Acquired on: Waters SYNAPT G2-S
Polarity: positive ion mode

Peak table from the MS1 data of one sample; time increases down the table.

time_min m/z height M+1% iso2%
11.22 621.279 3.9e2 - -
11.22 441.297 3.1e2 - -
11.22 625.364 2.8e2 - -
11.22 682.556 2.7e2 - -
11.25 164.128 3.8e2 - -
11.25 245.227 2.9e2 - -
11.25 1032.374 2.8e2 - -
11.25 1051.326 2.2e2 - -
11.28 308.205 2.6e2 - -
11.28 341.302 1.8e2 - -
11.34 812.537 2.6e2 - -
11.34 620.785 2.0e2 - -
11.37 395.245 3.8e2 - -
11.37 200.202 3.0e2 - -
11.40 410.026 4.3e2 - -
11.40 325.215 3.5e2 - -
11.40 139.124 2.9e2 - -
11.40 647.501 1.4e2 - -
11.44 369.240 3.7e2 - -
11.44 371.162 3.5e2 - -
11.44 1050.312 3.5e2 - -
11.44 810.527 2.3e2 - -
11.44 625.348 1.7e2 - -
11.47 579.322 2.2e2 - -
11.47 467.372 2.0e2 - -
11.50 183.114 3.9e2 - -
11.50 337.105 3.1e2 - -
11.56 567.317 4.1e2 - -
11.56 844.626 3.9e2 - -
11.56 293.211 3.3e2 - -
11.56 419.314 2.7e2 - -
11.59 375.561 3.8e2 - -
11.59 517.183 3.4e2 - -
11.59 212.201 2.6e2 - -
11.59 409.025 1.9e2 - -
11.62 595.262 3.9e2 - -
11.62 385.309 3.6e2 - -
11.62 344.299 2.9e2 - -
11.66 325.210 3.6e2 - -
11.66 329.318 2.6e2 - -
11.66 547.471 1.9e2 - -
11.66 879.503 1.6e2 - -
11.69 1086.316 3.8e2 - -
11.69 1065.332 3.2e2 - -
11.69 150.113 2.5e2 - -
11.69 950.289 2.4e2 - -
11.69 109.102 2.3e2 - -
11.69 277.217 2.1e2 - -
11.69 350.254 2.0e2 - -
11.72 384.236 3.2e2 - -
11.72 1058.321 2.9e2 - -
11.72 927.729 2.9e2 - -
11.72 268.191 2.6e2 - -
11.78 195.123 4.1e2 - -
11.78 313.274 3.8e2 - -
11.78 357.239 3.7e2 - -
11.78 523.355 2.1e2 - -
11.78 1177.706 1.8e2 - -
11.81 408.367 3.8e2 - -
11.81 465.250 3.2e2 - -
11.81 297.239 3.2e2 - -
11.81 437.315 3.1e2 - -
11.81 583.310 2.9e2 - -
11.81 334.223 2.1e2 - -
11.81 355.286 1.9e2 - -
11.84 95.086 3.9e2 - -
11.84 1024.617 3.5e2 - -
11.84 355.260 2.5e2 - -
11.88 1004.326 4.1e2 - -
11.88 395.253 3.4e2 - -
11.88 652.535 3.2e2 - -
11.91 451.364 4.3e2 - -
11.91 539.272 2.2e2 - -
11.96 619.307 4.3e2 - -
11.96 330.253 3.8e2 - -
11.96 459.307 3.2e2 - -
11.96 461.324 3.2e2 - -
11.96 1031.339 3.1e2 - -
11.96 1025.621 2.8e2 - -
11.96 575.285 2.5e2 - -
12.00 345.243 3.9e2 - -
12.00 59.061 3.2e2 - -
12.00 583.300 2.9e2 - -
12.03 540.447 3.7e2 - -
12.03 399.274 3.4e2 - -
12.03 439.266 2.8e2 - -
12.06 927.551 3.8e2 - -
12.06 322.311 3.8e2 - -
12.06 295.226 3.3e2 - -
12.06 89.060 3.0e2 - -
12.06 118.066 2.1e2 - -
12.10 512.183 3.6e2 - -
12.10 688.523 3.4e2 - -
12.10 415.319 2.9e2 - -
12.10 647.496 2.3e2 - -
12.13 584.473 4.3e2 - -
12.13 767.665 4.1e2 - -
12.13 133.086 3.4e2 - -
12.13 570.303 3.3e2 - -
12.13 473.325 3.1e2 - -
12.13 475.280 2.1e2 - -
12.19 410.029 4.1e2 - -
12.19 269.266 3.4e2 - -
12.19 393.311 2.9e2 - -
12.22 488.352 4.3e2 - -
12.22 245.227 4.3e2 - -
12.22 769.136 3.8e2 - -
12.22 770.129 3.7e2 - -
12.22 308.091 3.3e2 - -
12.22 508.690 2.6e2 - -
12.22 592.059 2.6e2 - -
12.25 901.542 4.0e2 - -
12.25 884.608 3.3e2 - -
12.25 710.139 3.1e2 - -
12.25 788.527 2.5e2 - -
12.25 514.378 2.2e2 - -
12.29 862.629 3.6e2 - -
12.29 371.256 3.0e2 - -
12.32 834.534 4.0e2 - -
12.32 351.099 3.7e2 - -
12.32 247.243 3.6e2 - -
12.32 1191.681 3.1e2 - -
12.32 557.449 2.7e2 - -
12.35 170.129 3.8e2 - -
12.35 264.270 3.5e2 - -
12.35 109.101 3.3e2 - -
12.35 272.260 3.2e2 - -
12.35 903.555 3.1e2 - -
12.41 443.339 4.0e2 - -
12.44 526.312 3.7e2 - -
12.44 91.055 3.6e2 - -
12.44 411.310 2.4e2 - -
12.47 947.504 3.7e2 - -
12.47 767.534 3.4e2 - -
12.47 840.638 3.0e2 - -
12.51 350.251 4.3e2 - -
12.51 415.323 4.0e2 - -
12.51 927.537 3.4e2 - -
12.51 899.520 2.7e2 - -
12.51 628.498 2.3e2 - -
12.54 991.707 4.3e2 - -
12.54 345.246 3.7e2 - -
12.54 468.379 3.5e2 - -
12.54 271.154 3.2e2 - -
12.54 329.316 3.2e2 - -
12.54 887.731 2.8e2 - -
12.54 569.299 2.6e2 - -
12.59 1135.725 4.4e2 - -
12.59 343.228 4.1e2 - -
12.59 948.795 3.8e2 - -
12.59 205.086 3.7e2 - -
12.59 559.471 3.5e2 - -
12.59 814.545 2.6e2 - -
12.63 381.250 4.4e2 - -
12.63 507.406 3.8e2 - -
12.63 475.645 3.5e2 - -
12.63 642.514 3.5e2 - -
12.63 752.590 2.8e2 - -
12.66 439.342 4.2e2 - -
12.66 467.297 4.0e2 - -
12.66 835.535 3.0e2 - -
12.66 943.716 2.9e2 - -
12.69 429.299 3.2e2 - -
12.69 1197.688 3.1e2 - -
12.69 873.593 2.2e2 - -
12.73 369.297 3.2e2 - -
12.73 803.565 3.0e2 - -
12.76 702.500 4.4e2 - -
12.76 487.209 4.4e2 - -
12.76 111.092 4.4e2 - -
12.76 661.469 4.0e2 - -
12.76 679.480 3.4e2 - -
12.82 277.216 3.9e2 - -
12.85 124.087 4.3e2 - -
12.85 838.549 4.2e2 - -
12.85 549.483 3.8e2 - -
12.85 265.252 3.7e2 - -
12.85 820.597 3.5e2 - -
12.85 284.264 3.3e2 - -
12.85 425.318 3.3e2 - -
12.85 549.412 3.0e2 - -
12.88 847.578 3.4e2 - -
12.88 783.496 3.3e2 - -
12.88 399.325 3.3e2 - -
12.88 177.111 3.2e2 - -
12.92 901.536 4.3e2 - -
12.92 537.505 3.6e2 - -
12.95 413.326 4.3e2 - -
12.95 595.357 4.1e2 - -
12.95 473.324 3.9e2 - -
12.95 931.531 3.7e2 - -
12.95 833.553 2.6e2 - -
13.04 708.563 4.0e2 - -
13.04 397.293 3.3e2 - -
13.04 899.530 3.3e2 - -
13.04 351.255 3.1e2 - -
13.04 776.566 3.0e2 - -
13.07 862.611 4.1e2 - -
13.07 605.545 4.0e2 - -
13.07 347.316 4.0e2 - -
13.07 861.615 3.8e2 - -
13.07 109.101 3.1e2 - -
13.07 519.401 3.0e2 - -
13.07 851.556 3.0e2 - -
13.07 270.279 2.5e2 - -
13.10 883.537 4.3e2 - -
13.10 85.102 3.9e2 - -
13.10 941.704 3.8e2 - -
13.10 779.498 3.7e2 - -
13.10 269.226 3.5e2 - -
13.14 413.264 3.9e2 - -
13.14 453.356 3.8e2 - -
13.14 761.583 3.7e2 - -
13.14 167.034 3.6e2 - -
13.14 368.423 3.3e2 - -
13.17 284.295 4.4e2 - -
13.17 441.320 4.4e2 - -
13.17 373.271 4.1e2 - -
13.17 884.604 3.7e2 - -
13.17 212.201 3.4e2 - -
13.17 923.502 3.3e2 - -
13.20 869.715 4.1e2 - -
13.20 683.517 3.4e2 - -
13.26 630.555 4.0e2 - -
13.26 1192.680 3.8e2 - -
13.26 930.732 3.5e2 - -
13.26 399.250 3.3e2 - -
13.26 774.591 3.1e2 - -
13.29 793.675 4.4e2 - -
13.29 860.609 4.3e2 - -
13.29 760.579 3.9e2 - -
13.29 683.531 3.5e2 - -
13.33 659.522 4.4e2 - -
13.33 701.572 3.5e2 - -
13.36 297.241 4.0e2 - -
13.36 975.707 3.7e2 - -
13.45 811.531 4.4e2 - -
13.45 329.316 4.3e2 - -
13.45 355.259 4.1e2 - -
13.45 738.550 3.6e2 - -
13.45 956.757 3.0e2 - -
13.48 830.501 4.1e2 - -
13.48 247.242 3.7e2 - -
13.48 629.479 3.5e2 - -
13.48 343.230 3.3e2 - -
13.48 967.714 3.0e2 - -
13.52 659.514 4.1e2 - -
13.52 899.694 4.1e2 - -
13.52 672.525 3.8e2 - -
13.52 871.647 2.7e2 - -
13.55 735.491 3.8e2 - -
13.55 815.558 3.7e2 - -
13.55 443.338 3.0e2 - -
13.55 164.129 2.7e2 - -
13.58 901.690 3.3e2 - -
13.62 383.242 4.1e2 - -
13.62 565.312 4.0e2 - -
13.62 932.537 3.6e2 - -
13.62 399.248 3.4e2 - -
13.62 701.528 2.4e2 - -
13.67 533.419 4.2e2 - -
13.67 897.492 3.3e2 - -
13.71 334.222 4.3e2 - -
13.71 399.326 4.2e2 - -
13.71 741.643 3.8e2 - -
13.71 657.236 3.6e2 - -
13.74 439.342 4.3e2 - -
13.74 629.473 4.1e2 - -
13.74 167.155 3.6e2 - -
13.77 1191.665 4.3e2 - -
13.77 901.718 3.1e2 - -
13.81 655.497 3.4e2 - -
13.84 495.402 3.7e2 - -
13.84 509.387 3.6e2 - -
13.84 663.451 3.5e2 - -
13.84 941.710 3.4e2 - -
13.84 637.474 3.2e2 - -
13.90 820.604 4.2e2 - -
13.90 292.103 2.9e2 - -
13.93 877.577 3.9e2 - -
13.93 868.448 3.4e2 - -
13.93 1035.387 3.0e2 - -
13.96 948.797 3.8e2 - -
13.96 759.496 3.8e2 - -
13.96 628.479 3.6e2 - -
14.00 761.516 4.0e2 - -
14.03 871.737 4.4e2 - -
14.03 813.612 4.1e2 - -
14.03 933.541 4.0e2 - -
14.03 948.523 3.8e2 - -
14.03 745.591 3.7e2 - -
14.06 124.087 4.1e2 - -
14.06 817.498 3.7e2 - -
14.06 465.358 3.6e2 - -
14.06 798.628 3.1e2 - -
14.12 533.421 4.2e2 - -
14.12 633.508 3.9e2 - -
14.12 368.425 3.8e2 - -
14.15 884.707 3.8e2 - -
14.15 856.514 3.7e2 - -
14.15 98.962 3.1e2 - -
14.19 851.560 4.3e2 - -
14.19 592.498 4.2e2 - -
14.19 314.279 4.2e2 - -
14.19 797.627 4.1e2 - -
14.19 701.535 4.0e2 - -
14.19 345.245 4.0e2 - -
14.19 903.724 3.0e2 - -
14.19 866.660 2.6e2 - -
14.22 865.492 4.0e2 - -
14.22 923.689 3.9e2 - -
14.22 950.812 3.8e2 - -
14.22 899.527 3.1e2 - -
14.26 167.156 3.6e2 - -
14.26 903.498 3.5e2 - -
14.31 584.469 4.0e2 - -
14.31 925.697 3.9e2 - -
14.35 871.655 4.1e2 - -
